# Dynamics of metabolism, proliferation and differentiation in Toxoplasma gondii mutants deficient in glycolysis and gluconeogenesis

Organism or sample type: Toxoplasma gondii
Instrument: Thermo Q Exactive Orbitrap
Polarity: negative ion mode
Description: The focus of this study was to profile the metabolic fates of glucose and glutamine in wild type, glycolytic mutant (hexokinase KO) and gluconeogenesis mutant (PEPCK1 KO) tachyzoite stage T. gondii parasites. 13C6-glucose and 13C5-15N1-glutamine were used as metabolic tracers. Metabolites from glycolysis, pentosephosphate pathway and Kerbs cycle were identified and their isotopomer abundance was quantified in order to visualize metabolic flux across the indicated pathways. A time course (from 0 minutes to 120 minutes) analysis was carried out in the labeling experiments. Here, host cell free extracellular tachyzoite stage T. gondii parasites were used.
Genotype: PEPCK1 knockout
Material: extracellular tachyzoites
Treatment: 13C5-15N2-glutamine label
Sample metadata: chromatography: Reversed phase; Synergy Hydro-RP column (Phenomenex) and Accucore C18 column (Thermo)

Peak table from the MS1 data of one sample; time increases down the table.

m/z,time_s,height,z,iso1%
325.949,65,2.6e5,-,-
136.036,65,2.5e5,-,-
430.936,65,2.4e5,-,-
502.633,65,2.1e5,-,-
330.801,65,2.1e5,-,-
132.029,65,2.0e5,-,-
390.159,65,1.7e5,-,-
196.996,65,1.7e5,-,-
444.674,65,1.6e5,-,-
180.067,65,1.4e5,-,-
209.015,65,1.3e5,-,-
292.828,65,1.0e5,-,-
218.978,65,1.0e5,-,-
384.955,65,9.6e4,-,-
202.091,65,9.1e4,-,-
192.033,65,1.6e5,-,-
386.716,65,1.4e5,-,-
134.893,65,1.4e5,-,-
190.985,65,1.0e5,-,-
340.737,65,8.4e4,-,-
471.177,66,2.0e5,-,-
359.024,66,1.1e5,-,-
262.070,66,6.8e4,-,-
215.103,66,3.2e5,-,-
334.126,66,2.5e5,-,-
244.094,66,2.5e5,-,-
305.052,66,2.2e5,-,-
290.100,66,2.2e5,-,-
241.041,66,2.1e5,-,-
243.062,66,2.1e5,-,-
320.110,66,2.0e5,-,-
228.099,66,2.0e5,-,-
114.055,66,2.0e5,-,-
481.161,66,1.6e5,-,-
348.995,66,1.5e5,-,-
441.167,66,1.5e5,-,-
323.039,66,1.4e5,-,-
194.083,66,1.4e5,-,-
321.076,66,1.3e5,-,-
293.034,66,1.3e5,-,-
528.072,66,1.1e5,-,-
504.189,66,1.0e5,-,-
234.075,66,9.7e4,-,-
412.111,66,9.6e4,-,-
332.798,66,9.5e4,-,-
489.164,66,9.0e4,-,-
350.992,66,8.3e4,-,-
185.092,66,3.3e5,-,-
283.070,66,3.2e5,-,-
287.042,66,3.1e5,-,-
207.030,66,3.0e5,-,-
354.108,66,2.7e5,-,-
318.061,66,2.5e5,-,-
299.079,66,2.4e5,-,-
271.052,66,2.3e5,-,-
340.092,66,2.2e5,-,-
301.057,66,2.0e5,-,-
332.110,66,2.0e5,-,-
309.024,66,1.8e5,-,-
398.972,66,1.7e5,-,-
289.021,66,1.7e5,-,-
361.137,66,1.6e5,-,-
197.970,66,1.6e5,-,-
263.044,66,1.5e5,-,-
348.141,66,1.4e5,-,-
206.034,66,1.3e5,-,-
283.964,66,1.3e5,-,-
375.152,66,1.3e5,-,-
181.837,66,1.2e5,-,-
250.042,66,1.2e5,-,-
281.055,66,1.2e5,-,-
139.031,66,1.1e5,-,-
289.039,66,1.1e5,-,-
166.014,66,8.2e4,-,-
191.019,66,2.8e5,-,-
327.026,66,1.9e5,-,-
259.047,66,1.8e5,-,-
251.038,66,1.5e5,-,-
151.025,66,1.1e5,-,-
303.063,66,1.1e5,-,-
329.023,66,1.0e5,-,-
386.982,66,9.9e4,-,-
341.014,67,2.5e5,-,-
239.016,67,2.2e5,-,-
521.154,67,1.5e5,-,-
251.065,67,1.0e5,-,-
126.904,67,9.2e4,-,-
162.027,67,9.2e4,-,-
335.092,67,2.3e5,-,-
194.986,67,2.1e5,-,-
321.028,67,2.1e5,-,-
167.836,67,1.6e5,-,-
249.055,67,1.4e5,-,-
312.095,67,1.1e5,-,-
355.029,67,9.8e4,-,-
594.873,67,1.3e5,-,-
518.607,67,1.1e5,-,-
227.905,67,9.2e4,-,-
219.087,67,9.0e4,-,-
166.860,67,8.9e4,-,-
571.105,67,8.3e4,-,-
330.754,67,8.2e4,-,-
234.869,67,2.6e5,-,-
257.819,67,1.9e5,-,-
455.182,67,1.5e5,-,-
212.112,67,1.5e5,-,-
352.783,67,1.1e5,-,-
150.946,67,1.1e5,-,-
614.840,67,9.8e4,-,-
417.903,67,8.7e4,-,-
140.011,68,2.9e5,-,-
163.846,68,2.4e5,-,-
161.849,68,2.0e5,-,-
270.846,68,2.0e5,-,-
333.047,68,1.8e5,-,-
494.929,68,1.3e5,-,-
329.060,68,1.1e5,-,-
153.868,68,1.1e5,-,-
462.735,68,9.3e4,-,-
196.811,68,2.1e5,-,-
215.868,68,2.1e5,-,-
172.022,68,1.9e5,-,-
288.877,68,1.4e5,-,-
169.833,68,1.3e5,-,-
629.064,68,1.2e5,-,-
177.844,68,1.1e5,-,-
127.075,68,8.0e4,-,-
159.859,68,2.3e5,-,-
122.893,68,1.9e5,-,-
388.760,68,1.3e5,-,-
203.844,68,1.2e5,-,-
316.115,68,1.2e5,-,-
125.872,68,1.1e5,-,-
350.786,68,8.9e4,-,-
358.054,68,8.4e4,-,-
476.194,68,8.4e4,-,-
121.028,68,8.3e4,-,-
298.885,69,3.1e5,-,-
317.954,69,2.2e5,-,-
290.874,69,1.6e5,-,-
140.916,69,1.5e5,-,-
191.004,69,1.3e5,-,-
488.985,69,1.2e5,-,-
218.978,69,1.0e5,-,-
417.006,69,1.8e5,-,-
270.024,69,1.5e5,-,-
215.886,69,1.2e5,-,-
532.924,69,9.7e4,-,-
483.177,69,9.1e4,-,-
325.019,69,1.9e5,-,-
309.922,69,1.3e5,-,-
295.984,69,8.9e4,-,-
138.920,69,7.8e4,-,-
160.060,69,7.3e4,-,-
259.995,69,2.9e5,-,-
249.966,69,2.6e5,-,-
251.963,69,2.3e5,-,-
272.019,69,2.2e5,-,-
300.049,69,2.0e5,-,-
272.843,69,2.0e5,-,-
472.968,69,2.0e5,-,-
213.889,69,1.8e5,-,-
275.042,69,1.7e5,-,-
319.951,69,1.7e5,-,-
207.989,69,1.6e5,-,-
236.866,69,1.6e5,-,-
216.968,69,1.3e5,-,-
179.840,69,1.2e5,-,-
328.804,69,1.2e5,-,-
323.133,69,1.1e5,-,-
280.874,69,1.1e5,-,-
505.159,69,1.1e5,-,-
180.054,69,1.0e5,-,-
132.041,69,8.9e4,-,-
490.939,69,8.5e4,-,-
122.906,69,8.0e4,-,-
360.142,70,3.2e5,-,-
288.120,70,2.9e5,-,-
255.057,70,2.3e5,-,-
267.075,70,2.1e5,-,-
235.045,70,2.1e5,-,-
105.037,70,1.9e5,-,-
324.097,70,1.8e5,-,-
189.040,70,1.6e5,-,-
165.836,70,1.6e5,-,-
305.034,70,1.4e5,-,-
346.126,70,1.2e5,-,-
329.116,70,1.1e5,-,-
261.919,70,1.1e5,-,-
530.927,70,1.0e5,-,-
289.104,70,9.4e4,-,-
203.034,70,8.6e4,-,-
269.105,70,8.0e4,-,-
263.044,70,7.8e4,-,-
292.871,70,7.3e4,-,-
363.892,70,6.8e4,-,-
133.051,70,2.6e5,-,-
259.922,70,1.7e5,-,-
261.134,70,1.4e5,-,-
474.965,70,1.4e5,-,-
203.798,70,1.3e5,-,-
387.153,70,1.0e5,-,-
129.031,70,8.9e4,-,-
214.883,70,3.0e5,-,-
136.052,70,1.6e5,-,-
115.020,70,1.3e5,-,-
397.109,70,1.3e5,-,-
166.014,70,1.1e5,-,-
382.977,70,1.0e5,-,-
291.087,70,8.6e4,-,-
185.993,70,3.0e5,-,-
190.036,70,2.0e5,-,-
254.008,70,2.0e5,-,-
240.090,70,8.5e4,-,-
238.931,70,7.7e4,-,-
281.874,71,3.2e5,-,-
283.871,71,2.3e5,-,-
306.077,71,1.5e5,-,-
285.869,71,1.1e5,-,-
232.026,71,1.1e5,-,-
136.917,71,1.0e5,-,-
290.929,71,9.2e4,-,-
202.091,71,8.4e4,-,-
142.974,71,8.0e4,-,-
275.069,71,7.5e4,-,-
132.945,71,2.6e5,-,-
452.089,71,1.7e5,-,-
115.002,71,1.6e5,-,-
292.827,71,1.3e5,-,-
161.045,71,1.2e5,-,-
187.990,71,1.1e5,-,-
323.029,71,1.0e5,-,-
130.050,71,9.4e4,-,-
156.895,71,9.2e4,-,-
280.874,71,7.9e4,-,-
346.775,71,7.9e4,-,-
144.066,71,7.8e4,-,-
307.925,71,7.6e4,-,-
373.025,71,6.8e4,-,-
218.067,71,6.2e4,-,-
212.112,71,6.2e4,-,-
278.071,71,1.5e5,-,-
317.099,71,1.0e5,-,-
296.082,71,1.0e5,-,-
482.997,71,1.0e5,-,-
617.131,71,8.9e4,-,-
134.942,71,8.0e4,-,-
196.959,71,9.0e4,-,-
257.000,71,6.3e4,-,-
253.999,72,9.6e4,-,-
425.039,72,6.7e4,-,-
245.898,72,9.5e4,-,-
357.142,73,6.6e4,-,-
118.022,73,3.4e5,-,-
353.160,73,9.5e4,-,-
112.998,73,7.0e4,-,-
279.057,73,3.0e5,-,-
174.977,73,2.7e5,-,-
240.991,73,2.6e5,-,-
259.130,73,1.9e5,-,-
340.074,73,1.8e5,-,-
244.100,73,1.4e5,-,-
261.135,73,1.3e5,-,-
176.974,73,1.2e5,-,-
240.982,73,1.2e5,-,-
330.167,73,1.1e5,-,-
354.126,73,9.9e4,-,-
220.107,73,9.5e4,-,-
310.081,73,7.7e4,-,-
163.907,73,7.6e4,-,-
280.077,73,7.0e4,-,-
257.114,73,6.3e4,-,-
328.152,74,2.6e5,-,-
277.086,74,1.8e5,-,-
211.002,74,1.6e5,-,-
202.970,74,1.4e5,-,-
265.055,74,1.3e5,-,-
356.087,74,1.1e5,-,-
359.157,74,8.8e4,-,-
409.150,74,7.8e4,-,-
272.032,74,7.8e4,-,-
371.157,74,2.5e5,-,-
189.019,74,2.4e5,-,-
298.141,74,2.2e5,-,-
213.124,74,2.1e5,-,-
291.102,74,2.1e5,-,-
174.828,74,1.8e5,-,-
265.083,74,1.4e5,-,-
273.109,74,1.4e5,-,-
176.825,74,1.2e5,-,-
260.929,74,1.2e5,-,-
300.120,74,1.2e5,-,-
356.147,74,1.0e5,-,-
283.088,74,9.0e4,-,-
316.080,74,7.8e4,-,-
322.118,74,7.3e4,-,-
236.950,74,2.2e5,-,-
249.055,74,2.2e5,-,-
286.141,74,2.2e5,-,-
332.097,74,2.1e5,-,-
103.021,74,1.7e5,-,-
431.179,74,1.6e5,-,-
361.065,74,1.5e5,-,-
373.173,74,1.4e5,-,-
440.133,74,1.4e5,-,-
239.103,74,1.4e5,-,-
213.088,74,1.3e5,-,-
372.141,74,1.2e5,-,-
439.072,74,1.2e5,-,-
285.099,74,1.2e5,-,-
340.152,74,1.1e5,-,-
284.125,74,1.1e5,-,-
277.051,74,1.0e5,-,-
415.184,74,9.7e4,-,-
472.205,74,9.6e4,-,-
176.984,74,9.6e4,-,-
384.136,74,9.1e4,-,-
261.041,74,9.0e4,-,-
187.060,74,8.9e4,-,-
364.149,74,8.1e4,-,-
219.077,74,7.9e4,-,-
233.060,74,7.2e4,-,-
146.081,74,6.9e4,-,-
177.987,74,6.2e4,-,-
354.090,74,3.0e5,-,-
316.151,74,2.6e5,-,-
281.091,74,2.6e5,-,-
332.146,74,2.6e5,-,-
358.162,74,2.4e5,-,-
346.162,74,2.4e5,-,-
287.125,74,2.3e5,-,-
357.089,74,2.3e5,-,-
382.139,74,2.0e5,-,-
374.157,74,1.9e5,-,-
340.109,74,1.9e5,-,-
258.932,74,1.8e5,-,-
123.036,74,1.8e5,-,-
238.947,74,1.8e5,-,-
368.123,74,1.6e5,-,-
287.071,74,1.5e5,-,-
352.128,74,1.3e5,-,-
399.189,74,1.3e5,-,-
340.143,74,1.3e5,-,-
208.969,74,1.2e5,-,-
458.187,74,1.1e5,-,-
235.072,74,1.0e5,-,-
402.105,74,8.8e4,-,-
470.113,74,8.0e4,-,-
173.045,74,7.8e4,-,-
336.133,74,7.7e4,-,-
227.103,74,7.3e4,-,-
280.102,74,6.7e4,-,-
355.074,74,6.4e4,-,-
229.071,74,6.0e4,-,-
255.083,75,2.8e5,-,-
283.047,75,1.2e5,-,-
107.024,75,1.0e5,-,-
257.080,75,9.8e4,-,-
381.114,75,8.5e4,-,-
236.978,75,6.2e4,-,-
307.077,75,1.2e5,-,-
278.058,75,1.2e5,-,-
565.162,75,6.9e4,-,-
372.095,75,6.1e4,-,-
130.086,75,2.2e5,-,-
321.093,75,1.5e5,-,-
164.071,75,1.2e5,-,-
557.128,75,9.1e4,-,-
345.131,75,7.0e4,-,-
436.970,75,6.8e4,-,-
229.119,76,3.1e5,-,-
300.157,76,1.3e5,-,-
313.099,76,1.1e5,-,-
532.924,76,8.3e4,-,-
170.901,76,7.6e4,-,-
335.978,76,7.2e4,-,-
161.011,76,6.6e4,-,-
379.053,76,9.6e4,-,-
326.760,76,6.8e4,-,-
329.060,76,6.6e4,-,-
377.056,76,1.9e5,-,-
169.833,76,9.7e4,-,-
173.830,76,7.2e4,-,-
138.019,76,7.1e4,-,-
385.022,77,9.8e4,-,-
244.888,77,9.1e4,-,-
153.018,77,7.9e4,-,-
434.123,77,7.5e4,-,-
364.042,77,7.4e4,-,-
617.130,77,7.0e4,-,-
338.786,77,6.8e4,-,-
114.055,77,6.0e4,-,-
234.859,77,2.0e5,-,-
236.856,77,1.4e5,-,-
284.114,77,1.4e5,-,-
399.038,77,1.1e5,-,-
482.997,77,1.1e5,-,-
244.897,77,9.7e4,-,-
412.141,77,9.5e4,-,-
272.009,77,9.1e4,-,-
